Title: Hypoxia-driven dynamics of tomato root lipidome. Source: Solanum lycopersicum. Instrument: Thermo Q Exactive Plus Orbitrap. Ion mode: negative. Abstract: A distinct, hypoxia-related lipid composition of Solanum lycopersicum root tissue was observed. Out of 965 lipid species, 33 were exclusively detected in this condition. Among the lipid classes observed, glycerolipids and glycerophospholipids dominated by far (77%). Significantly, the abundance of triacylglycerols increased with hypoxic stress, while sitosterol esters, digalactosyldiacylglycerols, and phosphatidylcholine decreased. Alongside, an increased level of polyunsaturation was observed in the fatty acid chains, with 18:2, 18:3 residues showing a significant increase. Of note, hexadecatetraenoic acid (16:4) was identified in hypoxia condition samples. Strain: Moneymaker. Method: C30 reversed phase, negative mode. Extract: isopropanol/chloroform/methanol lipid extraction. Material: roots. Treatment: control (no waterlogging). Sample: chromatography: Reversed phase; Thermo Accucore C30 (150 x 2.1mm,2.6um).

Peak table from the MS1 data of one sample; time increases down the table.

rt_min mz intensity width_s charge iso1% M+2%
8.94 115.8793 2.3e5 44 - - -
8.94 146.9380 2.3e5 16 - - -
8.94 187.8881 2.1e5 33 - - -
8.94 228.8535 2.0e5 30 - - -
8.94 159.0404 1.9e5 28 - - -
8.94 159.8929 1.7e5 46 - - -
8.94 156.8939 1.7e5 43 - - -
8.94 248.9605 1.6e5 13 - - -
8.94 274.8960 1.5e5 98 - - -
8.94 320.8607 1.5e5 14 - - -
8.94 192.8898 1.4e5 28 - - -
8.94 115.9406 1.4e5 36 - - -
8.94 112.9883 1.4e5 11 - - -
8.94 186.8873 1.3e5 36 - - -
8.94 176.9125 1.2e5 27 - - -
8.94 528.3990 1.1e5 16 - - -
8.94 644.1813 1.1e5 24 1 57 -
8.94 332.8269 1.1e5 9 - - -
8.94 174.9332 1.1e5 13 - - -
8.94 317.8614 9.8e4 14 - - -
8.94 132.9273 9.7e4 51 - - -
8.94 261.9143 9.6e4 91 - - -
8.94 129.9275 8.9e4 19 - - -
8.94 112.9978 7.6e4 33 - - -
8.94 318.8601 7.1e4 17 - - -
8.94 190.8797 5.8e4 22 - - -
8.94 165.0184 5.8e4 32 - - -
8.97 216.8792 4.3e5 40 - - -
8.97 160.9174 4.3e5 46 - - -
8.97 221.8785 3.0e5 36 - - -
8.97 218.8776 2.9e5 38 - - -
8.97 158.9814 2.5e5 24 - - -
8.97 158.9682 2.1e5 30 - - -
8.97 159.0386 1.9e5 16 - - -
8.97 184.8891 1.9e5 40 - - -
8.97 189.8883 1.7e5 19 - - -
8.97 132.8991 1.5e5 28 - - -
8.97 260.9051 1.3e5 22 - - -
8.97 399.1847 1.2e5 11 - - -
8.97 381.1953 1.1e5 9 - - -
